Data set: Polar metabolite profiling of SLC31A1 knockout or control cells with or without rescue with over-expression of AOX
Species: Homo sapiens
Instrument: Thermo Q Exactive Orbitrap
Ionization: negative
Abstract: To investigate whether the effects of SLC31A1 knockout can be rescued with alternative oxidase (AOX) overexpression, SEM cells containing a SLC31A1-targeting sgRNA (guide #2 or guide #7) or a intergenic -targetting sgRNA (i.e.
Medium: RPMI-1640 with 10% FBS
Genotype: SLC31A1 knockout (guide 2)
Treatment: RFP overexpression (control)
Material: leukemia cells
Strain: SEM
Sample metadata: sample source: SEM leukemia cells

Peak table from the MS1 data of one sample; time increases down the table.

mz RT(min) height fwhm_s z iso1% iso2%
775.555 1.50 1.7e5 11 - - -
98.398 1.50 1.4e5 9 - - -
911.571 1.50 1.3e5 8 - - -
913.587 1.50 1.3e5 8 - - -
909.557 1.50 9.2e4 6 - - -
325.185 1.52 9.8e5 9 1 23 -
626.275 1.52 1.5e5 11 - - -
788.552 1.53 1.5e6 9 1 50 17
311.169 1.53 1.1e6 9 1 19 -
786.536 1.53 3.8e5 8 1 46 -
760.520 1.53 3.3e5 9 - - -
857.526 1.53 1.5e5 6 1 70 -
282.280 1.53 1.4e5 9 - - -
393.770 1.53 1.3e5 9 - - -
746.516 1.53 1.3e5 12 - - -
945.363 1.53 1.1e5 8 - - -
434.310 1.53 1.1e5 8 - - -
463.265 1.53 7.3e4 9 - - -
297.154 1.55 6.5e5 9 - - -
281.249 1.55 5.9e5 11 1 15 -
764.530 1.55 5.6e5 12 1 57 -
722.518 1.55 5.2e5 19 1 44 -
284.260 1.55 5.2e5 11 1 26 -
312.291 1.55 5.0e5 10 1 25 -
748.534 1.55 4.7e5 13 - - -
269.249 1.55 3.3e5 7 - - -
179.017 1.55 2.6e5 13 - - -
774.547 1.55 2.0e5 7 - - -
776.563 1.55 1.6e5 7 - - -
154.995 1.55 1.6e5 6 - - -
363.978 1.55 1.4e5 12 - - -
506.980 1.55 1.3e5 7 - - -
288.016 1.55 1.1e5 10 - - -
170.995 1.55 1.0e5 16 - - -
697.296 1.55 9.3e4 4 - - -
373.991 1.55 9.1e4 8 - - -
486.941 1.55 9.0e4 7 - - -
94.113 1.55 7.8e4 7 - - -
762.518 1.55 7.8e4 6 - - -
265.029 1.57 1.0e6 12 1 11 -
259.984 1.57 4.0e5 9 - - -
224.003 1.57 3.7e5 11 - - -
305.019 1.57 3.0e5 9 1 24 -
426.993 1.57 2.9e5 7 - - -
447.136 1.57 2.9e5 9 1 40 -
350.013 1.57 2.7e5 9 - - -
383.000 1.57 2.2e5 12 - - -
328.287 1.57 1.6e5 7 - - -
316.011 1.57 1.1e5 8 - - -
261.996 1.57 8.6e4 9 - - -
454.969 1.57 1.5e6 22 1 19 -
364.988 1.57 1.3e6 12 1 23 19
766.547 1.57 1.0e6 27 1 44 16
275.980 1.57 8.7e5 9 - - -
276.988 1.57 8.6e5 12 1 12 -
180.013 1.57 7.1e5 15 - - -
750.552 1.57 5.2e5 48 1 51 -
391.025 1.57 4.4e5 12 1 19 -
168.966 1.57 3.1e5 15 - - -
151.981 1.57 3.0e5 13 - - -
742.543 1.57 2.9e5 51 - - -
257.990 1.57 2.8e5 6 - - -
185.969 1.57 2.8e5 13 - - -
844.579 1.57 2.7e5 25 - - -
122.991 1.57 2.5e5 12 - - -
485.992 1.57 2.4e5 10 - - -
105.751 1.57 2.2e5 13 - - -
94.753 1.57 2.2e5 13 - - -
94.115 1.57 1.9e5 6 - - -
290.991 1.57 1.7e5 9 - - -
341.061 1.57 1.6e5 6 - - -
334.002 1.57 1.6e5 9 - - -
298.157 1.57 1.6e5 9 - - -
253.218 1.57 1.4e5 9 - - -
303.233 1.57 1.4e5 9 - - -
135.986 1.57 1.3e5 12 - - -
738.511 1.57 1.3e5 12 - - -
154.985 1.57 1.3e5 7 - - -
289.980 1.57 1.3e5 6 - - -
854.600 1.57 1.3e5 16 - - -
150.015 1.57 1.3e5 10 - - -
182.028 1.57 1.2e5 6 - - -
106.996 1.57 1.1e5 7 - - -
225.010 1.57 1.1e5 6 - - -
229.986 1.57 7.2e4 9 - - -
279.234 1.57 7.1e4 4 - - -
420.034 1.59 4.9e5 9 1 26 -
337.013 1.59 1.7e5 6 - - -
388.061 1.59 1.3e5 7 - - -
846.595 1.60 1.2e6 33 - - -
408.981 1.60 8.2e5 22 1 20 22
260.993 1.60 5.6e5 11 - - -
870.593 1.60 5.5e5 24 1 59 -
868.579 1.60 5.5e5 12 1 43 -
212.003 1.60 3.9e5 25 - - -
227.202 1.60 3.7e5 15 - - -
336.328 1.60 3.3e5 11 - - -
336.021 1.60 3.2e5 9 - - -
894.592 1.60 2.1e5 19 1 49 -
892.578 1.60 2.0e5 12 - - -
241.218 1.60 2.0e5 11 - - -
274.003 1.60 1.8e5 13 - - -
210.041 1.60 1.6e5 30 - - -
383.008 1.60 1.5e5 13 - - -
318.999 1.60 1.4e5 13 - - -
239.129 1.60 1.4e5 24 - - -
816.544 1.60 1.4e5 7 - - -
896.608 1.60 1.4e5 19 - - -
233.155 1.60 1.2e5 11 - - -
154.963 1.60 1.1e5 7 - - -
698.563 1.60 1.0e5 18 - - -
289.024 1.60 1.0e5 10 - - -
230.995 1.60 1.0e5 9 - - -
94.995 1.60 7.7e4 7 - - -
699.502 1.60 7.5e4 22 - - -
249.150 1.60 7.4e4 9 - - -
379.047 1.62 4.5e5 15 - - -
423.045 1.62 4.3e5 25 - - -
248.080 1.62 1.6e5 7 - - -
818.561 1.62 6.4e5 21 1 51 -
842.563 1.62 3.3e5 19 1 67 -
798.255 1.62 3.2e5 10 1 55 -
423.224 1.62 1.5e5 9 - - -
866.562 1.62 1.4e5 10 1 55 -
743.547 1.62 1.4e5 51 - - -
351.006 1.62 1.2e5 9 - - -
257.982 1.62 1.1e5 10 - - -
226.108 1.62 8.6e4 21 - - -
297.048 1.62 7.9e4 21 - - -
309.171 1.64 7.1e5 13 1 20 -
378.957 1.64 4.4e5 22 - - -
529.277 1.64 1.1e5 9 - - -
847.598 1.65 5.7e5 33 - - -
199.171 1.65 3.7e5 54 1 14 -
872.608 1.65 1.8e5 36 - - -
108.004 1.65 1.7e5 9 - - -
422.761 1.65 1.2e5 12 - - -
804.582 1.65 1.1e5 16 - - -
828.581 1.65 1.0e5 13 - - -
213.186 1.65 1.0e5 25 - - -
223.029 1.65 9.3e4 14 - - -
271.228 1.65 8.6e4 10 - - -
269.213 1.65 7.6e4 16 - - -
96.009 1.65 6.6e4 34 - - -
792.545 1.67 9.6e5 21 1 53 20
135.030 1.67 4.4e5 10 - - -
528.273 1.67 3.5e5 13 - - -
205.160 1.67 2.1e5 31 - - -
845.582 1.67 1.4e5 16 - - -
778.567 1.67 1.3e5 15 - - -
874.623 1.67 8.0e4 30 - - -
85.004 1.67 7.4e4 12 - - -
764.570 1.70 3.3e5 21 1 46 -
860.617 1.70 1.7e5 16 - - -
856.615 1.70 1.3e5 22 - - -
239.060 1.70 1.3e5 7 - - -
269.140 1.70 1.0e5 6 - - -
897.611 1.70 7.8e4 15 - - -
673.486 1.70 7.7e4 20 - - -
556.307 1.70 7.2e4 6 - - -
761.552 1.72 8.8e4 16 - - -
139.023 1.72 7.0e4 6 - - -
498.289 1.75 1.2e5 23 1 33 -
775.554 1.75 6.6e4 7 - - -
480.310 1.77 8.5e4 7 - - -
822.584 1.77 2.6e5 37 - - -
584.359 1.77 1.6e5 13 - - -
861.620 1.77 8.0e4 25 - - -
616.476 1.77 6.7e4 15 - - -
763.567 1.80 6.0e5 27 - - -
258.008 1.80 2.0e5 12 - - -
153.992 1.80 1.2e5 6 - - -
423.035 1.80 1.2e5 7 - - -
334.002 1.80 9.3e4 4 - - -
209.095 1.80 9.1e4 22 - - -
94.114 1.80 9.0e4 4 - - -
776.565 1.80 8.2e4 22 - - -
457.975 1.80 7.2e4 19 - - -
838.568 1.80 7.0e4 9 - - -
888.573 1.80 7.0e4 6 - - -
171.139 1.82 5.3e5 55 1 11 -
135.030 1.82 4.3e5 9 - - -
556.328 1.82 8.9e4 12 - - -
426.990 1.84 1.7e5 18 - - -
423.238 1.84 7.1e4 12 - - -
350.985 1.85 1.8e5 13 - - -
334.096 1.85 1.3e5 22 - - -
716.528 1.85 1.2e5 49 - - -
503.973 1.85 1.1e5 15 - - -
226.030 1.85 1.1e5 9 - - -
752.562 1.85 9.9e4 55 - - -
154.004 1.85 9.8e4 16 - - -
154.002 1.85 8.5e4 19 - - -
185.082 1.85 8.3e4 33 - - -
383.009 1.85 7.7e4 15 - - -
236.485 1.85 7.1e4 4 - - -
456.970 1.86 2.7e5 30 - - -
458.971 1.86 1.2e5 12 - - -
379.212 1.86 7.2e4 13 - - -
456.975 1.87 3.5e5 15 - - -
393.022 1.87 2.0e5 24 - - -
349.978 1.87 1.7e5 16 - - -
185.155 1.87 1.4e5 48 - - -
551.959 1.87 9.2e4 21 - - -
422.772 1.87 9.0e4 3 - - -
639.902 1.87 8.5e4 15 - - -
550.963 1.89 1.8e5 23 - - -
163.025 1.89 7.2e4 18 - - -
350.015 1.91 1.3e5 10 - - -
591.946 1.91 7.3e4 15 - - -
848.609 1.92 5.9e5 66 1 49 -
806.597 1.92 1.1e5 49 - - -
201.114 1.92 9.8e4 22 - - -
854.599 1.92 8.4e4 4 - - -
834.591 1.94 7.3e4 30 - - -
376.974 1.94 6.9e4 10 - - -
354.963 1.96 1.2e5 12 - - -
192.049 1.97 1.0e6 22 1 12 -
212.012 1.97 1.5e5 18 - - -
333.092 1.99 7.1e5 22 - - -
279.045 2.02 3.6e5 18 - - -
289.102 2.02 2.4e5 24 - - -
243.180 2.02 1.3e5 21 - - -
177.092 2.02 8.2e4 24 - - -
143.108 2.04 7.7e5 49 1 11 -
323.035 2.04 1.4e5 15 - - -
88.988 2.04 8.9e4 57 - - -
173.009 2.04 7.7e4 18 - - -
172.958 2.04 7.4e4 15 - - -
137.941 2.04 6.7e4 25 - - -
209.010 2.07 2.6e5 13 - - -
197.997 2.07 1.7e5 12 - - -
393.982 2.07 1.4e5 10 - - -
96.970 2.07 1.1e5 85 - - -
347.054 2.09 7.4e4 12 - - -
242.177 2.09 9.2e5 21 - - -
302.061 2.09 2.1e5 16 - - -
198.955 2.09 7.6e4 18 - - -
366.064 2.09 7.5e4 7 - - -
749.539 2.09 6.8e4 13 - - -
346.051 2.12 3.8e5 18 - - -
130.931 2.12 9.4e4 18 - - -
182.038 2.12 8.9e4 15 - - -
268.073 2.12 8.3e4 9 - - -
778.582 2.12 8.0e4 10 - - -
457.054 2.14 3.2e5 12 1 25 12
295.898 2.14 1.4e5 9 - - -
448.308 2.14 1.2e5 22 1 41 -
379.073 2.14 7.5e4 15 - - -
561.971 2.14 7.3e4 9 - - -
185.119 2.14 1.4e5 31 - - -
71.890 2.14 1.1e5 7 - - -
318.986 2.14 8.7e4 6 - - -
153.023 2.14 7.7e4 9 - - -
272.063 2.14 7.3e4 12 - - -
129.092 2.17 7.3e5 18 - - -
148.988 2.17 2.7e5 6 - - -
178.983 2.17 2.6e5 9 - - -
449.048 2.17 6.9e4 12 - - -
745.562 2.19 1.5e5 49 - - -
151.993 2.19 1.5e5 7 - - -
350.985 2.19 1.1e5 26 - - -
171.067 2.19 1.1e5 40 - - -
222.977 2.19 1.0e5 6 - - -
209.003 2.19 8.1e4 12 - - -
257.981 2.19 7.5e4 4 - - -
182.046 2.22 4.3e5 9 - - -
149.000 2.22 2.0e5 9 - - -
228.161 2.22 1.6e5 10 - - -
71.890 2.22 1.6e5 7 - - -
178.928 2.22 1.5e5 9 - - -
149.042 2.22 1.5e5 6 - - -
668.971 2.22 8.5e4 43 - - -
120.994 2.22 8.2e4 10 - - -
423.227 2.22 6.7e4 7 - - -
125.988 2.24 1.3e6 9 - - -
199.976 2.24 1.2e6 9 - - -
126.996 2.24 7.5e5 10 - - -
213.964 2.24 4.1e5 10 - - -
127.985 2.24 3.9e5 9 - - -
201.973 2.24 3.9e5 9 - - -
141.983 2.24 3.4e5 12 - - -
197.013 2.24 3.0e5 7 - - -
236.003 2.24 2.9e5 7 - - -
277.029 2.24 2.3e5 7 - - -
503.981 2.24 2.2e5 6 1 19 -
192.013 2.24 2.2e5 9 - - -
482.255 2.24 1.7e5 9 - - -
279.992 2.24 1.1e5 4 - - -
199.009 2.24 1.1e5 6 - - -
168.984 2.24 9.2e4 9 - - -
850.617 2.24 9.0e4 7 - - -
443.039 2.24 7.8e4 7 - - -
173.018 2.24 7.3e4 6 - - -
147.023 2.24 7.0e4 6 - - -
199.098 2.24 6.9e4 10 - - -
115.076 2.27 1.1e6 10 - - -
149.000 2.27 3.0e5 20 - - -
128.993 2.27 2.6e5 10 - - -
183.103 2.27 1.1e5 18 - - -
302.991 2.27 7.5e4 6 - - -
237.052 2.29 1.2e6 6 1 10 -
461.041 2.29 7.3e5 5 1 20 5
661.058 2.29 4.4e5 4 1 43 14
744.559 2.29 3.7e5 55 - - -
137.024 2.29 3.1e5 15 - - -
148.946 2.29 1.6e5 12 - - -
526.165 2.29 1.1e5 5 - - -
778.577 2.29 9.8e4 9 - - -
177.031 2.29 9.3e4 12 - - -
475.111 2.29 8.8e4 3 - - -
116.035 2.29 8.1e4 49 - - -
165.067 2.32 1.2e6 14 1 7 -
121.041 2.32 9.5e5 17 - - -
149.036 2.32 5.1e5 24 - - -
381.981 2.32 2.5e5 11 - - -
136.054 2.32 2.2e5 6 - - -
202.109 2.32 1.6e5 9 - - -
133.041 2.32 1.6e5 17 - - -
107.061 2.32 1.5e5 6 - - -
89.027 2.32 9.4e4 41 - - -
114.020 2.32 9.3e4 35 - - -
421.018 2.32 7.9e4 7 - - -
483.023 2.32 7.7e4 38 1 19 -
140.035 2.32 7.5e4 9 - - -
149.001 2.34 2.8e5 8 - - -
182.987 2.34 8.9e4 11 - - -
71.014 2.34 8.8e4 14 - - -
306.968 2.34 7.2e4 14 - - -
123.010 2.37 2.1e5 6 - - -
151.001 2.37 1.4e5 20 - - -
173.119 2.37 1.2e5 45 - - -
177.092 2.37 8.3e4 12 - - -
151.040 2.37 8.1e4 8 - - -
123.056 2.37 7.3e4 6 - - -
137.941 2.37 7.1e4 14 - - -
178.984 2.39 3.9e5 17 - - -
178.928 2.39 1.6e5 11 - - -
148.945 2.39 1.4e5 6 - - -
180.999 2.39 9.8e4 8 - - -
194.007 2.39 9.0e4 14 - - -
85.004 2.39 8.2e4 18 - - -
179.000 2.42 3.5e5 11 - - -
130.017 2.42 1.4e5 27 - - -
150.998 2.42 1.4e5 18 - - -
163.985 2.42 1.1e5 39 - - -
142.999 2.42 8.9e4 44 - - -
197.996 2.42 7.5e4 15 - - -
148.986 2.44 1.6e5 9 - - -
71.890 2.44 1.0e5 9 - - -
153.031 2.44 9.9e4 20 - - -
195.012 2.44 8.8e4 9 - - -
484.928 2.44 7.4e4 6 - - -
148.988 2.47 3.6e5 17 - - -
147.987 2.47 7.6e4 12 - - -
261.937 2.49 6.5e5 11 - - -
93.035 2.49 2.0e5 44 - - -
124.003 2.49 1.9e5 62 - - -
148.946 2.49 1.4e5 6 - - -
121.998 2.49 9.6e4 11 - - -
168.984 2.49 8.2e4 9 - - -
196.007 2.49 7.8e4 32 - - -
163.052 2.49 6.8e4 6 - - -
126.012 2.52 6.2e5 15 1 10 36
179.000 2.52 4.3e5 15 - - -
133.995 2.52 3.5e5 65 - - -
147.057 2.52 2.9e5 38 - - -
192.067 2.52 2.8e5 14 - - -
121.983 2.52 2.8e5 60 - - -
123.011 2.52 2.5e5 14 - - -
147.067 2.52 1.1e5 12 - - -
223.980 2.52 1.1e5 50 - - -
162.039 2.52 9.4e4 15 - - -
151.040 2.52 9.2e4 8 - - -
185.082 2.52 8.8e4 8 - - -
413.943 2.52 8.5e4 21 - - -
440.955 2.52 8.0e4 21 - - -
194.006 2.52 8.0e4 9 - - -
716.528 2.52 7.1e4 11 - - -
310.003 2.54 1.3e5 9 - - -
224.978 2.54 6.8e5 43 - - -
116.014 2.54 1.1e5 30 - - -
146.025 2.54 1.1e5 24 - - -
73.029 2.54 8.3e4 8 - - -
468.954 2.56 3.9e5 34 1 21 -
83.014 2.57 6.7e5 54 - - -
162.993 2.57 1.9e5 60 - - -
173.018 2.57 1.4e5 24 - - -
169.087 2.57 9.4e4 23 - - -
200.003 2.57 8.6e4 24 - - -
446.939 2.57 8.4e4 6 - - -
122.003 2.60 8.3e5 72 1 10 -
151.001 2.60 1.5e5 17 - - -
120.994 2.60 1.2e5 9 - - -
123.056 2.60 1.2e5 20 - - -
185.155 2.60 1.1e5 12 - - -
152.035 2.60 7.4e4 8 - - -
194.011 2.62 1.4e6 81 - - -
178.985 2.62 5.2e5 27 - - -
148.988 2.62 4.3e5 12 - - -
